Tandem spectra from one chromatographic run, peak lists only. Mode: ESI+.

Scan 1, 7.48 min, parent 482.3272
482.328 = 999
447.345 = 105
447.210 = 108
433.200 = 110
433.148 = 100
415.182 = 120
387.185 = 147
387.136 = 81
369.173 = 110
355.117 = 74
327.161 = 81
327.124 = 79
295.134 = 85
93.070 = 74

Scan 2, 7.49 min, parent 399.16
399.164 = 999
299.110 = 159
295.115 = 397
289.107 = 27
261.112 = 27
247.096 = 20
213.074 = 267
209.079 = 294
203.107 = 20
201.091 = 20
200.184 = 31
195.063 = 91
156.111 = 36
155.107 = 44

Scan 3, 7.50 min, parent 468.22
451.203 = 611
433.185 = 889
419.175 = 999
401.160 = 991
391.180 = 578
387.182 = 526
373.165 = 971
355.154 = 591
341.139 = 825
327.160 = 596
313.144 = 771
267.138 = 536
141.091 = 523
117.055 = 703

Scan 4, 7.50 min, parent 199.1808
199.181 = 999
117.102 = 61
100.076 = 791
83.086 = 107

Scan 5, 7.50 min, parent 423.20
373.168 = 674
345.170 = 812
345.131 = 688
327.157 = 999
313.141 = 684
299.126 = 675
285.143 = 658
271.132 = 605
267.136 = 808
264.031 = 791
257.118 = 775
253.123 = 640
225.127 = 623
211.112 = 642

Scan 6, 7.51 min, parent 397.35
347.150 = 459
319.154 = 473
301.144 = 461
287.128 = 484
273.148 = 365
259.133 = 518
241.123 = 498
227.107 = 426
213.128 = 369
199.181 = 999
199.112 = 448
173.097 = 355
171.117 = 452
119.086 = 362

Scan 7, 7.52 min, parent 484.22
449.173 = 574
435.162 = 999
417.148 = 664
407.170 = 412
399.185 = 405
389.157 = 784
375.144 = 579
371.148 = 401
357.134 = 559
343.155 = 453
329.139 = 610
315.123 = 382
311.128 = 382
297.112 = 426

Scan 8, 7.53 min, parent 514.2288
465.175 = 999
447.348 = 478
447.160 = 831
419.169 = 600
405.155 = 546
387.141 = 779
359.150 = 525
341.139 = 609
327.123 = 515
299.128 = 558
241.124 = 477
179.071 = 457
127.076 = 944
99.044 = 601

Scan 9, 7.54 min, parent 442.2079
425.178 = 466
407.164 = 633
393.154 = 999
379.178 = 454
375.144 = 887
365.160 = 584
347.149 = 838
333.133 = 661
329.138 = 526
315.123 = 754
287.128 = 737
273.112 = 522
269.117 = 489
255.102 = 471

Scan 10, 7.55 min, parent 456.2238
421.188 = 665
407.175 = 908
389.161 = 925
379.180 = 484
375.142 = 449
361.166 = 999
357.134 = 489
347.150 = 494
343.155 = 593
329.139 = 785
311.128 = 476
301.144 = 619
283.133 = 480
241.124 = 457

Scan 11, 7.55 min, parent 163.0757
163.076 = 588
135.044 = 536
133.029 = 692
131.049 = 143
121.065 = 109
107.086 = 52
105.070 = 313
105.034 = 999
95.049 = 69
91.054 = 55
79.055 = 101

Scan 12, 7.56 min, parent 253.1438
239.128 = 87
221.118 = 293
203.107 = 141
193.123 = 52
175.112 = 169
137.060 = 999
125.060 = 115
95.086 = 69
81.070 = 44

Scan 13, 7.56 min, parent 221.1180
221.117 = 309
203.107 = 118
189.091 = 84
175.112 = 148
161.096 = 279
161.060 = 82
147.081 = 87
137.060 = 999
133.101 = 112
125.060 = 98
119.086 = 84
109.065 = 91
105.070 = 78
81.070 = 121

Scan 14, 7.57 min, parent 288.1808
273.220 = 59
253.144 = 329
239.128 = 655
221.118 = 687
203.107 = 192
193.123 = 177
189.091 = 55
175.112 = 228
165.091 = 56
161.097 = 55
137.060 = 999
133.101 = 50
125.060 = 120
95.086 = 104

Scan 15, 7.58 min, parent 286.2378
286.238 = 999
271.214 = 184
250.112 = 23
240.196 = 160
228.196 = 37
200.201 = 82
199.193 = 18
194.050 = 17
158.081 = 14
143.094 = 34
112.076 = 99
88.076 = 40
87.068 = 14
82.065 = 13

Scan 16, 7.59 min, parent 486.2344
451.204 = 573
447.348 = 510
437.188 = 745
419.173 = 999
405.155 = 584
391.179 = 710
387.143 = 594
377.162 = 555
359.150 = 706
345.134 = 487
341.139 = 493
331.154 = 501
313.144 = 559
299.127 = 561

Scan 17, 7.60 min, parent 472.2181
437.178 = 611
423.165 = 999
405.150 = 771
391.135 = 558
377.160 = 766
373.128 = 544
363.145 = 781
359.149 = 561
345.134 = 745
317.139 = 628
303.122 = 594
299.128 = 526
285.112 = 569
257.118 = 536

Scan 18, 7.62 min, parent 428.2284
393.197 = 747
379.176 = 906
379.138 = 970
361.165 = 999
361.127 = 549
351.144 = 610
333.170 = 796
333.133 = 610
319.118 = 560
315.159 = 839
301.143 = 776
301.107 = 565
273.149 = 554
273.112 = 575

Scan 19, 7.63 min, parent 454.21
437.174 = 622
419.208 = 632
419.160 = 663
405.150 = 999
387.187 = 678
387.138 = 633
377.159 = 628
359.149 = 776
345.133 = 591
341.176 = 509
341.139 = 579
327.159 = 519
327.122 = 536
299.128 = 582

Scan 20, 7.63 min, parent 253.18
253.179 = 492
235.169 = 429
221.154 = 382
221.118 = 356
217.159 = 560
199.148 = 602
177.128 = 368
173.133 = 921
161.096 = 426
159.117 = 999
157.101 = 468
147.117 = 394
133.101 = 575
119.086 = 549

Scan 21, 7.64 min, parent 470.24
421.188 = 839
421.138 = 999
403.182 = 843
403.129 = 788
385.166 = 686
375.181 = 917
375.143 = 832
361.128 = 748
357.170 = 851
343.155 = 727
343.117 = 819
315.122 = 797
301.144 = 681
301.107 = 634

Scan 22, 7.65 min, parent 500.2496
451.146 = 999
447.345 = 703
433.197 = 791
433.145 = 674
405.148 = 800
401.164 = 658
387.186 = 693
373.169 = 688
373.124 = 711
345.133 = 643
327.159 = 727
285.113 = 646
117.091 = 745
89.060 = 657

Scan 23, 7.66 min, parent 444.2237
409.190 = 586
395.171 = 976
395.132 = 713
377.161 = 999
349.166 = 864
349.128 = 619
345.133 = 701
335.149 = 728
317.139 = 964
303.123 = 600
299.128 = 586
289.143 = 659
271.133 = 612
257.117 = 718

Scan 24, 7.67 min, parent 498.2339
449.186 = 999
447.345 = 637
431.169 = 881
403.176 = 779
399.142 = 539
389.160 = 711
385.165 = 680
371.149 = 800
353.139 = 581
343.154 = 538
329.139 = 560
325.143 = 709
283.133 = 617
99.044 = 497

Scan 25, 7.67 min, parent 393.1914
393.191 = 851
361.169 = 619
343.155 = 647
315.160 = 999
301.144 = 670
297.149 = 656
287.129 = 583
283.133 = 643
269.154 = 564
255.137 = 660
245.117 = 481
241.123 = 522
227.108 = 558
213.127 = 483

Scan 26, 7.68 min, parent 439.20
389.157 = 677
361.166 = 694
343.155 = 744
329.139 = 955
311.127 = 729
301.143 = 923
287.128 = 739
283.133 = 760
269.118 = 688
259.133 = 620
255.139 = 604
241.123 = 999
227.108 = 673
199.112 = 609

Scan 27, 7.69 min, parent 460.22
411.167 = 999
393.151 = 846
379.139 = 798
365.161 = 810
361.128 = 615
351.144 = 796
333.133 = 854
319.118 = 597
315.123 = 561
301.107 = 664
291.123 = 529
287.128 = 626
273.112 = 769
245.117 = 561

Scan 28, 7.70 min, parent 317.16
285.133 = 168
257.138 = 343
243.123 = 999
239.127 = 162
225.167 = 122
225.112 = 97
197.117 = 198
187.060 = 859
159.065 = 356
141.055 = 972
123.044 = 105
99.044 = 88
97.065 = 195
88.039 = 212

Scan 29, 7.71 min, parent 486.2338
451.203 = 624
437.187 = 999
419.171 = 933
391.180 = 728
387.143 = 530
377.160 = 606
373.165 = 539
359.149 = 955
345.133 = 523
341.139 = 561
331.154 = 648
327.123 = 459
313.144 = 557
299.128 = 603

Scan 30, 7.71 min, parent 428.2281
393.196 = 733
379.176 = 999
379.138 = 688
361.165 = 881
351.144 = 500
333.170 = 698
333.133 = 423
319.154 = 464
319.117 = 460
315.159 = 651
301.143 = 662
283.133 = 432
273.148 = 453
273.113 = 462

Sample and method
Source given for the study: environmental samples
MS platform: Q Exactive
Sample: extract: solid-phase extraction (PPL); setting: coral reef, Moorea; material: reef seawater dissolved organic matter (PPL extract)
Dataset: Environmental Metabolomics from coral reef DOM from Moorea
